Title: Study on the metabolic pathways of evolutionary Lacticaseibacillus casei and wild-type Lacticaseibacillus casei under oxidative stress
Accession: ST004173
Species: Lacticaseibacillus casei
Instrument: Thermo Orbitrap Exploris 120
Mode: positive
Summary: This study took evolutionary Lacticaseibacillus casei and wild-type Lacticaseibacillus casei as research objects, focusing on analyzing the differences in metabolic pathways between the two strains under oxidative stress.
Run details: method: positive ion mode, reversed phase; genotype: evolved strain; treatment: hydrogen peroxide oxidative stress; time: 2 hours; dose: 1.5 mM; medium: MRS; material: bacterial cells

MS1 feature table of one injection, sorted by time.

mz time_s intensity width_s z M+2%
493.3059 422 3.4e6 3 2 -
73.7173 422 2.7e6 3 - -
690.4786 422 3.6e6 3 1 16
695.4340 422 7.5e6 3 1 -
490.8279 422 6.2e6 3 2 -
146.9802 422 2.2e6 72 - -
270.2789 423 7.1e6 3 1 -
651.4082 423 2.7e6 3 1 20
471.2926 423 2.6e6 3 2 -
540.3891 423 2.5e6 6 - -
919.5959 423 1.5e7 3 1 17
962.6984 423 4.8e6 5 1 20
967.6542 423 2.2e6 4 1 -
501.3185 423 3.4e6 6 1 -
606.4570 424 5.9e6 4 1 -
492.8435 424 2.4e6 4 - -
898.6481 424 2.4e6 3 1 -
853.5878 424 2.5e6 3 1 -
575.5030 424 2.0e6 66 - -
144.9821 424 4.4e6 86 - -
562.4307 425 5.5e6 4 1 -
567.3864 425 5.4e6 4 - -
399.3984 425 2.6e6 17 - -
336.2894 425 5.6e6 3 1 -
518.4047 425 4.7e6 4 1 -
809.5616 425 2.9e6 3 1 -
124.0868 426 9.3e6 20 - -
523.3603 426 7.0e6 6 1 6
474.3788 426 3.8e6 4 1 -
672.4680 426 3.4e6 3 1 -
854.6222 426 2.5e6 3 1 -
918.6716 426 7.2e6 5 1 16
479.3341 426 6.7e6 4 1 -
435.3081 426 3.4e6 7 1 -
923.6274 427 3.9e6 5 1 -
765.5351 427 3.3e6 3 1 -
810.5967 427 3.0e6 3 1 -
628.4418 427 5.7e6 3 1 8
633.3969 427 3.7e6 4 1 -
536.1651 427 2.8e6 16 1 -
75.6092 427 2.1e6 9 - -
561.8594 427 2.0e6 3 2 -
82.0599 428 2.3e6 2 - -
766.5709 428 2.3e6 3 1 23
721.5092 429 3.6e6 3 1 -
589.3707 429 7.9e6 4 1 10
584.4153 429 7.4e6 4 1 9
545.3446 429 1.5e7 4 1 6
540.3892 429 8.5e6 4 1 8
706.4958 429 3.0e6 54 - -
101.0709 429 1.2e7 81 - -
874.6456 429 9.5e6 4 1 15
496.3630 429 7.1e6 4 1 8
73.7173 429 2.4e6 3 - -
501.3184 430 1.4e7 4 1 6
879.6011 430 6.1e6 4 1 25
457.2923 430 6.6e6 4 1 6
677.4827 430 2.5e6 3 1 -
452.3370 430 3.3e6 4 - -
87.0552 431 3.2e6 77 - -
885.5533 431 2.4e6 6 - -
719.5791 431 2.3e6 16 1 -
217.1044 431 2.5e6 23 - -
830.6199 432 1.1e7 4 1 13
75.6092 432 2.5e6 8 - -
606.4574 432 1.4e7 3 1 8
611.4127 432 1.1e7 3 1 8
835.5754 432 6.4e6 4 1 28
247.1663 432 3.5e6 67 - -
726.4624 432 3.3e6 26 - -
73.7173 432 2.5e6 8 - -
929.5797 432 2.0e6 7 1 -
841.5273 433 2.2e6 6 - -
74.0964 433 6.3e6 49 - -
567.3865 434 9.0e6 3 1 -
562.4309 434 6.7e6 4 1 8
518.4049 434 3.9e6 4 1 -
523.3604 434 7.3e6 4 1 6
474.3788 434 3.1e6 3 - -
479.3342 435 6.1e6 4 1 -
797.5011 435 2.2e6 6 1 -
791.5492 435 4.4e6 5 - -
224.1279 436 6.2e6 12 1 -
786.5949 436 9.1e6 6 1 -
792.5496 436 3.8e6 6 - -
589.3706 436 2.6e6 3 - -
584.4154 436 2.2e6 3 - -
118.0862 437 1.2e7 16 - -
665.9252 437 2.1e6 4 - -
545.3448 437 4.1e6 4 1 -
540.3894 437 2.6e6 4 1 -
501.3186 438 4.6e6 3 1 -
643.9120 438 3.8e6 3 2 -
457.2924 438 2.4e6 3 1 -
496.3632 438 2.4e6 3 1 -
748.5220 438 2.1e6 6 - -
747.5230 438 2.1e6 4 - -
641.4347 438 4.1e6 3 2 -
619.4214 439 5.3e6 3 2 -
621.8988 439 5.0e6 3 2 -
442.2430 439 2.3e6 4 2 -
223.9881 439 7.6e6 7 - -
114.0164 439 7.3e6 2 - -
742.5682 439 3.8e6 4 1 -
808.0168 439 2.2e6 5 - -
401.2165 439 8.4e6 4 - -
597.4081 439 3.7e6 3 2 -
111.0148 439 3.2e6 1 - -
421.7299 440 6.0e6 3 2 -
345.7334 440 3.8e6 4 2 -
325.9371 440 2.8e6 6 - -
871.5780 440 2.0e6 3 2 -
92.5033 440 1.3e7 3 - -
174.9566 440 5.0e6 6 - -
402.2146 440 3.7e6 4 2 -
337.2202 440 3.6e6 4 2 -
338.2288 440 3.1e6 4 2 -
357.7335 440 2.7e6 4 2 -
109.5215 440 1.2e7 1 - -
599.8856 440 3.5e6 3 2 -
82.5371 440 2.5e6 3 - -
187.9844 440 2.1e6 4 - -
94.0450 441 1.4e7 3 - -
286.9060 441 7.1e6 6 1 18
133.5298 441 5.5e6 4 - -
401.7182 441 4.9e6 4 - -
158.9859 441 3.5e6 5 - -
228.0073 441 3.3e6 3 - -
358.7422 441 3.0e6 4 - -
181.0143 441 2.3e6 3 - -
143.9589 441 1.4e7 3 1 38
140.9956 441 1.2e7 3 - -
188.9784 441 8.0e6 3 1 27
113.5182 441 4.5e6 3 - -
133.0330 441 3.5e6 4 - -
211.0103 441 2.9e6 3 - -
95.0437 441 2.7e6 3 - -
285.9105 441 2.5e6 6 - -
176.9525 441 2.4e6 6 - -
291.8894 441 2.3e6 3 - -
91.0085 441 1.4e7 3 - -
92.5033 441 1.2e7 3 - -
142.9910 441 5.5e6 3 - -
70.9913 441 4.3e6 4 - -
332.9160 441 4.2e6 3 - -
334.9113 441 3.9e6 2 - -
184.0014 441 3.8e6 4 - -
119.5279 441 2.8e6 3 - -
143.9808 441 2.6e6 4 - -
293.8848 441 2.2e6 3 - -
114.0164 441 1.4e7 3 - -
82.0222 441 1.2e7 1 - -
185.9831 441 1.0e7 3 1 15
132.0350 441 9.7e6 4 - -
226.0118 441 9.3e6 4 1 -
156.9905 441 8.5e6 5 1 -
73.5318 441 7.8e6 3 - -
100.0110 441 7.3e6 2 - -
92.0063 441 6.1e6 3 - -
98.0135 441 3.7e6 3 - -
93.5032 441 3.6e6 5 - -
112.5173 441 3.4e6 2 - -
78.9988 441 3.1e6 4 - -
208.0150 441 2.9e6 3 1 36
115.9640 441 2.5e6 4 - -
181.9881 442 4.9e6 3 - -
100.0138 442 4.3e6 4 - -
92.0050 442 3.7e6 5 - -
157.9883 442 2.5e6 4 - -
120.0254 442 2.5e6 3 - -
140.9616 442 2.4e6 3 - -
144.9567 442 2.0e6 3 - -
82.0190 442 2.0e6 2 - -
125.9861 442 1.5e7 3 1 -
102.5323 442 3.3e6 3 - -
123.0487 442 2.3e6 3 - -
102.5354 442 1.5e7 3 - -
82.0222 442 1.3e7 1 - -
195.9932 442 4.9e6 4 - -
70.0125 443 5.3e6 4 - -
119.0136 443 2.8e6 4 - -
110.0083 443 2.8e6 5 - -
110.5414 443 2.1e6 4 - -
92.5037 443 6.3e6 2 - -
111.0387 443 3.1e6 3 - -
82.0222 443 1.0e7 1 - -
130.5215 443 6.0e6 4 - -
89.5067 443 5.4e6 1 - -
201.9755 443 3.8e6 5 - -
225.9112 443 2.1e6 5 - -
82.0222 444 7.6e6 1 - -
266.9378 444 5.0e6 4 - -
82.0222 445 6.1e6 2 - -
116.5241 445 2.5e6 4 - -
100.5099 445 3.3e6 1 - -
89.5067 445 9.2e6 2 - -
113.0166 446 8.0e6 3 - -
83.0604 446 2.1e6 2 - -
110.0201 447 1.0e7 1 - -
282.9099 448 2.1e6 7 - -
89.5067 448 8.8e6 1 - -
91.5046 449 4.7e6 7 - -
98.5120 449 2.1e6 2 - -
110.0201 450 1.1e7 2 - -
99.5122 450 4.2e6 4 - -
89.5067 451 1.1e7 3 - -
110.0200 451 1.1e7 3 - -
118.0862 451 7.0e6 5 - -
90.5069 452 9.7e6 1 - -
98.5120 453 2.6e6 3 - -
89.5069 453 9.6e6 1 - -
99.5122 454 3.2e6 10 - -
81.5206 455 1.3e7 4 - -
112.0179 455 1.1e7 2 - -
110.0200 455 1.0e7 1 - -
118.0862 455 6.9e6 9 - -
98.5120 456 2.7e6 1 - -
110.0201 456 9.8e6 2 - -
89.5067 457 1.0e7 1 - -
91.5046 457 2.6e6 8 - -
98.5120 460 2.9e6 4 - -
89.5067 460 1.1e7 5 - -
88.0757 464 4.9e6 8 - -
98.5120 464 3.3e6 4 - -
99.5122 464 2.4e6 2 - -
111.0201 465 1.6e7 9 - -
110.0200 465 8.6e6 2 - -
112.0178 465 6.0e6 3 - -
99.5122 465 2.4e6 2 - -
90.5069 466 4.8e6 2 - -
88.0757 466 4.7e6 2 - -
89.5068 467 1.1e7 1 - -
89.5067 468 1.2e7 2 - -
118.0862 468 6.3e6 9 - -
99.5122 470 2.5e6 5 - -
81.5205 471 3.5e6 2 - -
89.5067 472 1.4e7 5 - -
98.5120 473 5.1e6 10 - -
118.0862 474 6.3e6 1 - -
111.0201 476 9.6e6 4 - -
118.0862 477 6.1e6 4 - -
110.0200 477 1.0e7 4 - -
98.5120 478 6.6e6 4 - -
118.0862 479 6.0e6 2 - -
